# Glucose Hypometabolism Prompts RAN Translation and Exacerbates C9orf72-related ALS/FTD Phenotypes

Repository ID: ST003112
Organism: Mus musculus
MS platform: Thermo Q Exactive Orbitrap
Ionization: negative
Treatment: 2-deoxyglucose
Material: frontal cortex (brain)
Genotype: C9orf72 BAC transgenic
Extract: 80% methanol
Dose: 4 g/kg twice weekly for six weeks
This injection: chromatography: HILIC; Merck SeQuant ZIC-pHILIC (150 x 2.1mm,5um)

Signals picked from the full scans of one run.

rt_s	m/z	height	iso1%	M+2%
396	119.039	3.3e4	-	-
398	187.109	9.8e4	-	-
398	232.105	4.0e4	-	-
398	224.055	3.8e4	-	-
398	404.064	3.6e4	-	-
399	246.074	2.3e5	11	-
399	162.023	2.1e5	-	-
399	216.013	7.5e4	19	-
399	159.030	7.3e4	-	-
399	188.093	6.4e4	-	-
400	147.045	2.1e5	10	-
400	351.132	7.2e4	-	-
400	135.066	7.1e4	-	-
400	260.059	5.5e4	-	-
400	125.900	4.5e4	-	-
400	195.087	4.2e4	-	-
400	338.037	4.0e4	-	-
401	158.046	1.5e5	-	-
401	356.098	1.2e5	24	-
401	259.130	9.7e4	-	-
401	338.088	9.4e4	18	-
401	322.061	6.2e4	-	-
401	328.077	5.3e4	-	-
401	119.030	3.6e4	-	-
401	202.990	3.3e4	-	-
403	326.147	2.3e5	13	-
403	119.046	1.4e5	-	-
403	199.041	5.3e4	-	-
403	384.060	4.5e4	-	-
403	213.017	4.0e4	-	-
404	226.012	2.7e5	8	-
404	197.045	1.7e5	-	-
404	220.061	1.1e5	-	-
404	296.617	6.6e4	33	-
404	164.128	4.2e4	-	-
404	164.018	3.2e4	-	-
405	191.078	3.2e5	-	-
405	221.089	1.5e5	-	-
405	224.063	8.0e4	-	-
405	252.088	5.6e4	-	-
405	206.997	3.0e4	-	-
406	124.040	3.9e5	-	-
406	223.020	8.3e4	-	-
406	201.088	3.9e4	-	-
406	91.020	3.8e4	-	-
408	147.946	8.2e4	-	-
408	125.900	8.1e4	-	-
408	130.081	4.4e4	-	-
408	222.044	4.1e4	-	-
408	132.868	3.6e4	-	-
408	369.083	3.5e4	-	-
408	186.077	3.3e4	-	-
408	396.130	3.2e4	-	-
409	202.108	1.4e5	-	-
409	124.004	7.8e4	-	-
409	130.081	5.6e4	-	-
409	149.944	4.2e4	-	-
409	426.174	4.1e4	-	-
409	103.004	3.2e4	-	-
409	119.031	3.2e4	-	-
410	158.118	2.7e5	10	-
410	222.077	9.9e4	-	-
410	262.129	9.2e4	-	-
410	466.226	4.1e4	-	-
410	344.132	3.8e4	-	-
410	204.087	3.3e4	-	-
410	242.060	3.0e4	-	-
411	299.006	1.0e5	-	-
411	264.108	9.8e4	-	-
411	153.030	7.8e4	-	-
411	240.063	6.9e4	-	-
411	218.139	4.6e4	-	-
411	373.195	4.4e4	-	-
411	226.075	3.5e4	-	-
411	304.103	3.0e4	-	-
413	334.184	3.6e5	11	-
413	377.106	5.0e4	-	-
414	122.025	2.1e5	-	-
414	163.018	9.0e4	-	-
414	212.090	7.6e4	-	-
414	229.996	4.5e4	-	-
415	253.031	1.1e5	-	-
415	228.009	8.7e4	-	-
415	175.061	4.4e4	-	-
415	168.836	3.2e4	-	-
416	393.131	4.1e5	14	-
416	130.126	4.8e4	-	-
416	322.114	3.0e4	-	-
417	336.109	1.7e5	-	-
417	119.030	3.2e4	-	-
417	553.174	3.1e4	-	-
419	142.998	2.4e5	7	-
419	124.004	7.9e4	-	-
419	347.025	5.9e4	-	-
419	194.906	5.8e4	-	-
419	383.046	3.3e4	-	-
419	243.098	3.0e4	-	-
420	155.046	3.2e5	7	-
420	255.018	8.7e4	-	-
420	127.004	7.1e4	-	-
420	325.107	6.9e4	-	-
420	315.073	4.8e4	-	-
420	181.017	4.7e4	-	-
420	296.096	4.3e4	-	-
420	291.090	3.6e4	-	-
420	362.999	3.2e4	-	-
420	128.072	3.0e4	-	-
421	363.050	2.4e5	19	-
421	122.025	1.9e5	-	-
421	380.077	6.0e4	-	-
421	323.055	5.9e4	-	-
422	324.039	2.4e5	11	-
422	176.093	8.3e4	-	-
424	306.065	2.4e5	12	-
424	215.103	2.3e5	10	-
424	306.029	1.8e5	-	-
424	457.114	1.7e5	25	-
424	294.993	1.7e5	-	-
424	422.200	1.3e5	-	-
424	379.056	8.5e4	-	-
424	191.029	7.9e4	-	-
424	160.061	7.0e4	-	-
424	408.144	6.7e4	-	-
424	400.093	6.6e4	-	-
424	303.002	4.7e4	-	-
424	165.030	3.0e4	-	-
425	281.099	2.3e5	-	-
425	825.217	1.4e5	34	-
425	633.122	6.9e4	-	-
425	143.046	5.4e4	-	-
425	571.131	4.7e4	-	-
425	293.997	4.6e4	-	-
425	191.039	4.1e4	-	-
425	392.068	3.7e4	-	-
425	208.028	3.3e4	-	-
426	803.234	2.4e5	40	-
426	267.085	1.7e5	-	-
426	130.051	1.5e5	-	-
426	689.201	6.1e4	-	-
426	163.061	6.1e4	-	-
426	459.100	3.9e4	-	-
426	325.032	3.6e4	-	-
427	180.033	2.9e5	-	-
427	321.098	2.2e5	-	-
427	409.146	1.8e5	-	-
427	425.112	1.3e5	-	-
427	441.090	1.0e5	-	-
427	112.971	8.5e4	-	-
427	231.135	6.3e4	-	-
427	400.054	6.2e4	-	-
427	256.077	5.6e4	-	-
427	127.897	5.5e4	-	-
427	137.061	5.5e4	-	-
427	478.161	5.2e4	-	-
427	234.158	3.9e4	-	-
427	139.051	3.7e4	-	-
427	508.165	3.6e4	-	-
427	192.958	3.5e4	-	-
427	163.004	3.1e4	-	-
427	841.185	3.0e4	-	-
427	151.007	3.0e4	-	-
428	494.169	4.4e5	26	-
428	122.025	2.3e5	-	-
428	543.140	1.9e5	35	-
428	321.080	1.7e5	-	-
428	254.080	1.6e5	-	-
428	281.114	1.6e5	-	-
428	425.062	1.2e5	-	-
428	493.173	1.1e5	-	-
428	445.199	1.0e5	-	-
428	124.004	8.3e4	-	-
428	203.056	7.9e4	-	-
428	173.093	7.4e4	-	-
428	300.106	6.8e4	-	-
428	341.157	6.0e4	-	-
428	573.109	5.8e4	-	-
428	467.086	5.3e4	-	-
428	542.143	4.9e4	-	-
428	279.096	4.8e4	-	-
428	202.029	3.8e4	-	-
428	163.015	3.3e4	-	-
429	181.051	1.9e5	-	-
429	173.045	1.1e5	-	-
429	116.928	1.0e5	-	-
429	125.900	1.0e5	-	-
429	421.120	8.3e4	-	-
429	156.998	6.7e4	-	-
429	160.007	6.3e4	-	-
429	531.202	6.1e4	-	-
429	579.116	4.0e4	-	-
429	507.065	3.7e4	-	-
431	219.101	1.7e5	-	-
431	264.077	1.6e5	-	-
431	847.197	9.7e4	33	-
431	253.131	9.2e4	-	-
431	365.050	8.4e4	-	-
431	351.055	6.4e4	-	-
431	481.141	5.6e4	-	-
432	146.082	3.4e5	-	-
432	191.093	2.6e5	-	-
